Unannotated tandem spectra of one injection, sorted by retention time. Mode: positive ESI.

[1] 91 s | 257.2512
Peak m/z	I
200.9456	100
254.9638	75
198.9223	55
183.9050	50
218.9491	50
115.9666	45
143.0310	45
201.9221	45
131.0028	44
240.7987	43
82.9397	42
175.0013	42
236.9274	42
49.0289	41
200.9254	41
234.9409	41
188.9698	39
230.8452	39
236.9451	39
170.9624	37
203.9344	37
202.9245	36
252.9386	36
133.9759	35
156.9757	35
154.9043	33
185.9742	33
247.1017	32

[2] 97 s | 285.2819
Peak m/z	I
230.9301	100
269.9193	79
224.8889	55
152.9575	53
218.9012	47
156.9435	46
104.9926	45
133.9600	43
168.9272	43
201.8806	43
216.9469	43
53.9630	42
244.9298	42
203.9148	41
188.9126	40
167.9102	39
217.1128	39
237.1034	39
214.9349	38
252.9611	37
254.9071	37
150.9104	35
169.0177	35
236.8922	35
237.8820	35
268.8882	35
250.9437	34
234.9492	32

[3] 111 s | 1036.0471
Peak m/z	I
944.0005	100
944.9861	47
115.0327	35
945.9850	34
950.3150	31
945.0309	28
793.6237	26
876.6601	25
741.6870	23
964.8093	18
949.6100	13
944.8903	12
407.5011	9
888.2880	5

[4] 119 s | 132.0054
Peak m/z	I
98.9616	100
116.9281	75
67.9591	65
87.5689	60

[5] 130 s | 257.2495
Peak m/z	I
198.9182	100
200.9196	79
218.9316	74
234.9393	63
236.9446	56
201.0024	49
201.9255	49
106.9621	45
214.9521	44
133.9754	43
152.9621	42
194.9092	42
218.8803	42
222.9183	42
185.9253	41
230.9237	41
231.9494	41
183.9157	40
142.9287	38
155.9158	38
204.9098	38
233.0746	38
238.9657	38
178.9196	37
135.0323	36
179.1644	34
238.9165	34
203.9429	33

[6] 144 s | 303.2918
Peak m/z	I
227.8849	100
263.9031	50
245.8973	43
244.9244	37
170.9651	33
265.8993	32
194.9024	31
209.8824	30
233.9168	27
199.9410	26
93.0670	25
150.9397	25
218.9806	25
225.8816	25
261.9057	24
260.9056	23
245.9371	23
286.9131	23
212.9160	19
123.1160	18
272.9147	16
152.9525	13
262.2019	8

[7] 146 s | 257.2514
Peak m/z	I
218.9394	100
149.9103	65
234.9376	53
236.9489	45
123.0807	43
216.9247	43
138.9668	42
236.8922	40
122.9572	39
229.9217	39
208.9873	38
196.9068	37
110.0701	35
199.9917	35
214.9262	35
235.9380	35
158.9281	34
237.9464	34
158.9682	33
253.9364	33
112.9199	32
120.9694	32
198.9205	32
167.9102	31
200.9262	31
220.9394	31
166.8963	30
215.9567	30

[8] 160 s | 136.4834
Peak m/z	I
116.9302	100
134.9424	46
97.9611	43
106.9643	39
133.9796	38
132.0811	33
98.0004	31

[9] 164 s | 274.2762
Peak m/z	I
234.9515	100
180.9180	61
203.9146	55
251.9054	48
269.9131	47
159.0709	45
232.9594	45
134.9631	43
216.9439	43
228.9694	43
134.9411	42
110.0689	41
212.9187	41
270.9205	41
140.9219	40
221.9248	40
230.9389	38
152.9552	36
102.0944	33
181.9172	33
198.8904	33
180.9461	32
50.0522	30
239.0551	30
161.1320	29
204.9526	29
198.9305	29
170.9208	28

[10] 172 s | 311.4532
Peak m/z	I
294.9219	100
276.9032	67
159.0909	55
277.9150	37
232.9258	34
213.0521	34
232.9592	34
242.9002	34
253.0809	32
212.1762	31
157.0952	30
132.0833	30
190.0814	30
104.8783	29
251.9018	29
258.8499	29
186.0012	29
287.0811	28
171.1091	27
153.1221	27
305.1747	26
143.1214	25
281.0772	25
252.9100	25
197.1242	23
296.9179	23
217.0802	22
239.1594	22

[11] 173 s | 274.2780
Peak m/z	I
234.9513	100
216.9380	70
152.9499	40
184.9746	35
233.9104	31
158.9275	31
98.0063	24
130.9998	23
151.0446	22
156.9706	22
140.9147	22
212.9273	21
150.9322	20
149.8054	19
186.9356	19
198.9240	19
230.9358	19
134.9399	18
197.0768	18
235.9542	18
260.9182	18
168.9269	17
218.9568	17
264.9269	17
162.9411	17
258.9236	17
52.9190	16
116.9324	16

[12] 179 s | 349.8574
Peak m/z	I
278.9241	100
217.0686	79
330.3862	50
307.0506	48
129.0991	42
300.0301	41
314.3179	40
324.1185	40
260.9247	39
215.1360	38
253.0874	38
285.9031	37
320.1596	37
313.2258	35
310.8402	34
326.0945	34
242.9021	33
337.3859	33
188.1586	32
120.0805	31
320.8717	31
348.1713	29
170.8454	26
227.1492	26
271.0482	24
284.8783	23
132.0788	22
153.1025	22

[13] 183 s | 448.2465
Peak m/z	I
203.0967	100
418.8257	41
166.0622	38
402.3789	35
263.1561	33
311.1877	33
363.1711	32
375.8795	32
219.1749	31
412.8756	31
331.7218	30
390.9705	30
203.1203	29
227.1644	29
247.1176	29
99.0725	28
325.0827	28
402.8977	28
418.8786	28
360.3829	27
188.0742	27
199.1767	27
324.9106	27
433.8477	27
219.1455	26
420.2067	26
236.1702	26
393.8585	26

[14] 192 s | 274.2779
Peak m/z	I
234.9540	100
248.9366	55
261.9315	53
216.9476	45
198.9291	41
167.0685	39
252.9547	34
134.9430	32
152.9501	32
274.2801	32
194.8996	32
194.9468	30
214.9232	30
217.9459	30
121.0787	29
168.9220	28
125.0546	27
116.9325	27
199.9410	26
163.0160	24
254.9516	24
265.0049	24
244.9307	24
218.9542	23
197.0101	21
249.9333	21
192.9276	19
226.0745	19

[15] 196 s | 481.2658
Peak m/z	I
481.2617	100
149.0445	30
454.2238	30
431.9854	27
130.0501	25
215.1449	25
362.8944	25
414.1415	25
380.8626	25
411.1315	24
151.1059	23
110.0679	23
225.0648	22
331.2112	21
305.0605	21
148.0797	20
120.0784	19
187.0854	19
331.0592	19
408.8561	19
136.0722	19
388.1087	19
336.8091	17
443.8600	17
213.0901	16
300.1509	16
439.1250	15
308.9147	14

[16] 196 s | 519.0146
Peak m/z	I
438.8166	100
498.4846	82
440.8856	50
428.7546	45
429.8261	44
452.8133	44
300.0648	43
407.8151	43
424.9782	42
442.4921	42
379.8579	41
453.8297	41
219.1308	39
384.9531	38
341.1301	37
442.8339	36
180.0336	35
353.8654	33
374.8891	33
396.9711	33
440.7979	32
450.1551	32
194.1174	31
201.1324	31
478.8509	31
517.3270	31
476.8205	30
471.0832	29

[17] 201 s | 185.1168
Peak m/z	I
133.9801	100
142.9834	88
124.9746	47
106.9631	37
98.9577	27
135.0047	25
97.9588	24
125.9904	24
115.9710	22
138.9653	21
108.9564	20
122.9417	20
104.9619	18
131.0500	18
88.9516	18
125.9681	18
100.9301	17
152.9514	17
116.9260	16
134.9369	16
156.9583	16
168.9219	16
157.9666	15
167.0375	15
174.9803	14
156.0774	13
120.9496	13
127.9627	11

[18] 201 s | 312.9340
Peak m/z	I
276.9037	100
258.9003	67
296.9101	58
149.0421	52
120.0784	48
291.0107	48
150.0612	47
274.8764	46
288.2115	43
105.0394	41
176.1134	40
260.9055	39
201.9511	37
250.9845	37
274.7808	37
299.8986	37
184.0750	36
261.9345	36
178.9118	35
241.0427	35
100.1106	34
204.9868	34
262.0891	34
292.9138	34
299.9716	30
158.9280	29
160.0608	29
161.9815	29

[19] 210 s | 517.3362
Peak m/z	I
286.1912	100
215.1173	81
287.1921	38
86.0570	10
398.7925	10
308.1010	9
387.8270	9
395.4868	9
286.0179	9
334.1895	9
129.1423	8
370.2442	8
111.0132	8
472.8120	8
55.9951	8
214.8826	8
377.0646	8
170.1393	8
356.9028	8
393.9141	8
406.8481	8
438.8545	8
112.1098	7
193.9790	7
298.9016	7
454.8009	7
216.1250	7
360.3530	7

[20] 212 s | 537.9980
Peak m/z	I
507.4950	100
430.8792	66
479.1044	66
471.2526	58
330.3980	56
494.0251	53
312.1820	49
388.3447	49
459.1894	48
388.8975	47
489.2754	47
505.5056	47
419.2092	45
498.4869	44
217.0751	43
382.8611	43
199.1126	42
227.1768	42
314.2095	42
327.1954	41
421.8645	40
459.1425	40
305.2105	38
480.4854	35
202.0845	34
446.8578	32
322.1387	30
431.8499	29

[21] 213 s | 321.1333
Peak m/z	I
192.9335	100
50.9541	88
280.9181	82
139.0936	75
165.0644	75
215.8866	75
213.0296	72
286.1493	71
201.9120	69
230.0578	69
290.8892	66
243.9298	65
212.9135	63
268.9017	62
301.9045	62
261.9126	60
254.8758	58
257.2606	58
259.9238	58
272.0616	58
155.0755	52
231.9320	52
269.1301	49
303.0945	49
169.0748	48
187.0422	46
236.9140	43
262.1283	43

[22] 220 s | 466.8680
Peak m/z	I
412.2818	100
371.8949	42
368.0182	38
404.2199	37
289.1069	34
290.8952	34
331.3847	34
372.6509	34
399.7607	31
418.2068	30
383.8882	30
235.1228	29
340.1754	29
389.8580	29
377.8987	28
330.4006	27
352.8788	27
421.9164	27
329.8802	26
380.9438	26
387.8655	26
425.3264	26
357.9401	25
430.2901	25
446.8818	25
413.2890	24
446.8481	24
116.0501	22

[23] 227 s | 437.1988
Peak m/z	I
342.2994	100
143.1906	94
285.8462	92
336.8859	77
232.9323	75
263.9214	75
400.8325	75
313.8741	73
353.8656	73
298.1042	70
134.0659	67
333.8627	67
350.8750	64
360.8552	64
357.0568	63
240.1421	61
395.2058	61
408.2372	61
161.1297	59
197.0827	59
320.1635	58
378.8586	58
245.0366	56
331.2114	56
155.0555	55
316.6711	55
336.3604	55
380.8821	55

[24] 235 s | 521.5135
Peak m/z	I
451.4925	100
406.6795	75
442.9891	56
371.1364	55
508.0705	54
312.1886	53
322.9455	51
390.3968	51
141.9913	48
486.2570	48
458.8180	45
507.5058	45
433.3552	44
184.0699	42
199.1797	42
424.6505	42
426.7845	42
494.2367	42
498.5040	42
489.4727	41
367.8713	40
428.4503	39
500.7936	38
120.0807	37
178.0537	35
274.9262	35
426.8667	35
442.4660	35

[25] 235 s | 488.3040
Peak m/z	I
428.8571	100
488.3017	80
343.3749	60
324.8642	49
410.8536	47
446.8825	45
448.8440	45
271.9236	43
376.3620	42
203.0949	41
352.2027	40
361.3920	40
263.1821	39
301.9318	38
276.1082	37
368.8829	37
372.8704	36
294.9534	35
370.8881	35
251.0793	34
374.8278	34
413.3004	34
376.8174	31
378.8200	30
312.2132	29
258.1438	29
302.7065	28
315.1017	27

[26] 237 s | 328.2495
Peak m/z	I
254.9101	100
312.0055	93
314.9283	87
207.9906	84
227.0324	82
295.9273	82
180.8752	75
242.9083	75
308.9145	71
99.9753	67
224.9304	67
124.1155	66
260.9408	66
277.9020	66
117.9973	64
286.9297	59
284.2106	57
249.9237	52
182.9488	48
227.8843	44
240.9254	43
257.0485	43
276.8949	43
323.1131	41
309.8836	38
246.8330	33
257.0740	30
146.0992	28

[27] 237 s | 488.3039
Peak m/z	I
488.2973	100
428.8486	50
410.8327	48
428.8712	39
132.1040	33
444.8702	31
117.0551	30
369.9075	29
149.1270	27
333.9532	27
231.1173	26
389.0730	26
413.2765	26
446.8656	26
430.8491	24
354.8237	23
349.0886	22
421.2631	22
421.2345	22
471.2816	21
365.0305	21
228.1486	20
367.8937	20
395.8185	20
261.9699	20
363.8648	20
350.9156	19
448.8518	19

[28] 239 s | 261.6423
Peak m/z	I
244.9360	100
234.9498	67
228.9303	57
198.9381	56
209.1022	50
88.0779	49
218.9158	48
235.9503	48
112.0802	45
181.0357	45
236.9484	45
133.9806	44
221.0397	44
180.0389	42
202.9218	42
230.8664	41
245.9339	41
110.0241	40
125.9882	40
171.9677	39
214.9348	38
229.0125	37
161.9789	36
199.9353	36
219.9470	36
215.2119	35
254.9542	35
143.9937	34

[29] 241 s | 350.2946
Peak m/z	I
244.2284	100
288.2523	63
132.0995	41
146.1179	33
238.1704	22
241.2805	19
289.2589	18
277.8590	16
245.2229	15
261.9315	15
338.1098	15
197.9296	14
287.9416	14
281.8852	14
306.9044	14
322.9024	14
246.0027	13
181.1669	13
290.8961	13
290.2547	13
244.2538	12
300.8957	12
174.8998	11
200.1970	11
224.0544	11
280.7709	11
184.2074	10
194.9052	10

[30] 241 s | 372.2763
Peak m/z	I
372.2718	100
354.8780	56
257.8753	39
150.1246	36
115.1051	36
234.9583	35
320.8889	34
260.9570	34
369.3145	33
325.1293	32
252.9136	31
275.8568	31
351.2140	31
299.9098	31
300.2646	29
318.8621	29
155.0134	28
313.2823	28
336.8821	28
317.9252	27
356.9439	26
115.0518	26
355.8775	26
197.9716	25
288.2015	25
244.1376	24
338.8752	24
334.2915	24

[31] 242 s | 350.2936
Peak m/z	I
244.2224	100
288.2497	48
350.2899	39
299.9095	32
179.0022	31
161.0714	30
226.1222	30
146.1136	29
282.8943	29
290.8851	29
132.1018	28
200.2039	28
204.9184	26
321.0035	26
182.1882	25
214.1569	24
287.6950	23
95.0828	22
145.0960	22
304.9977	22
322.9808	22
278.8709	21
134.1648	20
333.2847	20
330.1838	19
325.2546	18
194.9078	17
245.2309	17

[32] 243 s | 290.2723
Peak m/z	I
228.2326	100
176.9352	85
207.9447	63
167.9616	59
261.1303	57
264.9140	55
147.0938	48
244.2617	48
100.9641	47
171.0040	47
173.9294	47
260.9182	45
149.0032	43
198.9717	43
254.9267	43
234.9398	42
72.1048	41
168.9296	40
245.1048	38
187.0227	34
183.1021	30
245.9588	30
194.0673	10

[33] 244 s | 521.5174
Peak m/z	I
451.4944	100
404.9893	65
454.8211	63
416.3621	60
433.0686	54
362.1214	53
434.8669	51
456.8722	51
430.8529	49
498.4839	48
206.0759	47
480.4838	47
323.0450	46
437.8875	46
200.9939	44
501.2057	44
507.9977	44
263.1428	42
371.8257	42
485.9095	41
396.8557	40
442.4799	38
395.4859	37
476.7808	34
507.4944	34
509.4961	34
428.2806	33
483.1863	33

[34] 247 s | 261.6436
Peak m/z	I
200.1999	100
236.9392	65
189.8268	58
244.2216	58
238.9446	53
109.1019	51
245.0989	51
179.0450	46
212.9857	44
232.9255	44
230.9362	43
244.9394	43
252.9611	43
147.0095	42
182.9839	42
178.1200	40
162.0044	37
218.9359	37
170.9600	36
200.9238	35
143.9986	33
198.9551	33
234.9584	32
164.9773	27
226.9244	25
124.9924	14
159.9402	14
146.0561	13

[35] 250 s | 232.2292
Peak m/z	I
198.9278	100
217.9256	56
154.1555	55
117.0639	49
168.9274	47
205.9537	47
186.9388	46
216.9636	46
90.0111	45
216.9292	44
98.9995	42
102.0926	38
221.0136	38
200.9438	37
208.9204	37
211.9481	37
174.9833	36
176.9357	36
106.0818	34
228.0439	28
155.0284	26
132.9079	19
194.9110	15
213.2240	14

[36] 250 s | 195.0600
Peak m/z	I
174.9709	100
134.9442	75
156.9747	47
138.9624	40
152.9577	36
168.9352	34
120.9576	31
150.0103	29
153.9506	27
116.9779	27
161.9388	27
170.9628	24
176.9792	24
135.0489	24
158.9684	22
99.9417	20
147.9662	18
188.0309	16
179.8125	10
181.9256	10
176.9277	8

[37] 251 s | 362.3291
Peak m/z	I
300.2909	100
300.9111	43
116.0417	38
313.3669	36
209.1541	35
132.1008	34
332.8858	31
146.1145	29
281.0777	28
212.9190	27
282.2861	27
339.2153	27
203.7870	26
229.1202	26
256.2637	26
238.9385	25
319.3988	24
206.8965	24
341.2037	21
362.3243	21
218.8630	20
257.8754	20
284.8719	17
302.8863	17
248.9376	16
264.9111	15
298.8877	14
302.2912	14

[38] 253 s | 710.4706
Peak m/z	I
437.1882	100
566.7679	36
581.7336	35
438.1989	35
564.8046	34
437.2683	30
412.7869	28
482.1996	28
620.7888	28
524.5203	27
662.7400	25
479.5783	24
558.7891	24
441.9640	23
622.2069	22
433.1978	21
637.7523	17
135.0488	15
532.2927	15
655.1225	15
554.7296	14
561.7787	14
605.5068	14
672.8087	14
520.7781	12
584.7454	9
694.7299	9
585.5922	8

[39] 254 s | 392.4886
Peak m/z	I
149.0228	100
276.8820	64
390.3561	60
368.8676	58
232.0316	42
230.0109	41
232.0078	40
331.2367	38
295.9242	38
286.8930	36
354.8878	35
231.0187	34
351.8667	33
109.1019	32
189.0903	32
238.9385	31
352.8710	31
325.9512	29
194.9774	29
279.2068	29
167.0300	28
357.8841	28
135.0048	27
223.0286	27
260.9410	27
336.8676	25
334.8847	25
145.1010	24

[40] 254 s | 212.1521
Peak m/z	I
115.9689	100
124.9740	97
134.9378	94
142.9846	63
200.9520	57
203.1005	53
101.9860	50
119.0867	47
174.9699	46
97.9552	45
116.9455	45
133.9784	44
159.1012	43
176.9751	42
186.9413	42
155.0332	40
199.1148	40
112.9875	39
142.9266	39
204.9727	38
115.0028	31
144.9405	29
152.9526	28
194.9108	20
73.8943	5

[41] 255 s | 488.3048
Peak m/z	I
470.2950	100
410.8451	93
452.2843	86
415.2795	80
220.2332	73
450.8515	68
433.0773	66
332.8964	65
413.2514	65
435.0581	65
212.1359	62
266.2139	62
377.1066	61
314.8463	60
344.1268	60
391.8793	60
199.0560	57
263.8728	57
350.8752	57
428.8565	57
389.9603	56
238.1918	53
258.1084	52
296.2457	52
117.0637	51
156.0203	51
364.2786	51
446.8656	49

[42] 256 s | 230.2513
Peak m/z	I
194.9495	100
194.9107	73
164.9848	72
173.9275	51
214.9610	50
134.9447	46
115.0411	43
138.9667	41
203.9118	41
150.9518	40
156.9882	39
114.9664	39
127.9447	38
163.9391	38
168.0006	36
169.0538	36
212.9285	36
170.9937	35
133.9783	33
158.9180	29
168.9244	28
226.9155	15

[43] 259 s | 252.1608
Peak m/z	I
234.9472	100
216.9335	29
198.9290	23
202.9445	19
236.9546	18
133.0636	17
108.0801	16
203.1004	16
173.9191	16
198.1311	16
185.9011	16
191.0591	15
235.1504	15
235.9388	15
134.8985	14
206.0790	14
249.9301	14
174.9856	13
214.9232	13
157.0356	12
200.9660	12
200.9223	12
237.1616	12
242.0753	12
180.9528	12
236.9295	12
109.1019	11
129.0902	11

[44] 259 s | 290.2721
Peak m/z	I
228.2313	100
229.2333	37
272.2545	32
106.0877	27
287.1589	27
186.9003	26
206.8820	25
177.0226	25
202.2282	25
243.2525	24
123.1159	23
162.1131	23
201.0759	23
272.8850	23
112.1244	22
288.3229	22
140.8841	22
144.0916	22
232.9260	22
174.9066	21
269.7988	21
227.0593	21
184.2046	20
194.1671	20
194.9162	20
277.9053	20
239.9385	19
252.0885	19

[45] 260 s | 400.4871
Peak m/z	I
195.9811	100
376.9247	79
303.8595	65
283.9089	55
230.0180	54
301.3753	54
329.6636	54
266.0808	51
373.9576	50
214.9231	49
224.1317	48
107.0857	47
231.0154	47
372.9260	47
93.0017	46
194.9939	46
391.9496	45
104.1119	44
155.0207	44
196.1705	44
264.9724	43
310.8683	43
102.0864	41
196.9848	41
234.9216	41
280.8824	41
300.9196	40
304.8727	40

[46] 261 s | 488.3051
Peak m/z	I
430.8446	100
262.9138	86
470.2798	85
299.1385	75
413.2678	74
372.9195	72
392.8165	69
414.2583	67
436.8342	67
433.2921	64
446.8676	64
244.1621	63
312.1317	63
411.2923	61
448.8725	56
308.9038	54
404.9358	54
410.8503	54
428.8550	54
372.8849	53
381.8719	53
261.0984	51
275.1764	51
342.8842	51
398.1325	51
197.0963	50
276.2332	50
293.2268	50

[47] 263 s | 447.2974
Peak m/z	I
161.1319	100
376.8900	93
413.2146	93
211.1519	91
351.9520	91
360.8357	91
289.1000	88
386.0812	86
268.2295	84
360.3712	84
343.8757	82
414.8537	82
316.1965	77
371.8295	77
351.8661	75
419.8352	75
193.1153	74
337.2688	74
388.8413	70
199.1512	68
368.8708	68
275.0972	67
316.8334	67
366.8223	67
410.8326	63
372.8274	61
235.0464	60
344.3184	60

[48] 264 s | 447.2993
Peak m/z	I
358.8704	100
346.6664	95
375.1896	95
202.1039	93
212.1505	91
169.1030	90
378.2199	90
352.3667	88
337.0245	86
309.1524	84
155.0926	81
185.1074	79
367.8863	77
235.1321	75
427.2692	74
310.2585	72
412.2776	72
269.2862	70
428.8452	70
366.8684	68
323.9182	65
400.0800	63
147.1139	60
167.0016	60
267.1136	60
300.9370	60
391.2851	60
336.8930	58

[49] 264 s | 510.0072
Peak m/z	I
296.2492	100
401.1469	85
389.0065	80
431.1780	77
277.1765	76
355.1124	74
242.8248	71
474.2462	70
508.2450	70
223.0255	67
307.8983	67
423.3806	67
416.2936	65
389.8936	64
332.3855	62
342.9214	61
429.8756	59
507.3217	59
352.2248	58
369.2457	58
370.8820	58
403.9883	58
390.8604	56
424.8265	56
409.1900	55
492.2262	55
318.8514	53
417.8208	50

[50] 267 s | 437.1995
Peak m/z	I
437.1991	100
351.8776	21
211.7797	21
379.8887	21
400.8481	20
392.0525	20
297.1946	19
319.8785	18
332.8746	18
318.1307	18
289.8785	16
288.9176	16
323.3921	16
276.2731	15
333.8515	15
211.8752	15
262.9495	15
284.8716	15
362.9890	14
391.8635	14
145.9070	14
303.1076	14
313.8950	14
249.1037	13
344.8909	13
360.8662	13
365.9659	13
435.3839	13

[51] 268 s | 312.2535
Peak m/z	I
294.9183	100
258.9019	46
296.9410	29
152.9771	28
243.0510	28
117.0702	27
198.0023	27
269.9197	27
210.0726	26
231.8861	25
251.1799	25
268.9272	25
276.9031	25
296.9136	25
178.9065	25
250.9530	25
278.9043	25
149.0567	24
98.9696	22
170.9807	22
260.9184	22
270.9239	20
161.9284	20
263.9180	20
142.0125	19
255.8796	19
241.9205	19
232.9413	17

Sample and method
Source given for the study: Bryozoan and Tunicates
Acquired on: maXis
Preparation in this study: Invertebrate extracts analysed by UPLC-MS/MS on a maXis instrument.
Study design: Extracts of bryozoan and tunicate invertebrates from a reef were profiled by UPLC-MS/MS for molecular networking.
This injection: method: UPLC-MS/MS, maXis; material: invertebrate extract (bryozoan or tunicate)
Study: Moorea Reef Invertebrate Interactions UPLC MS/MS
Accession: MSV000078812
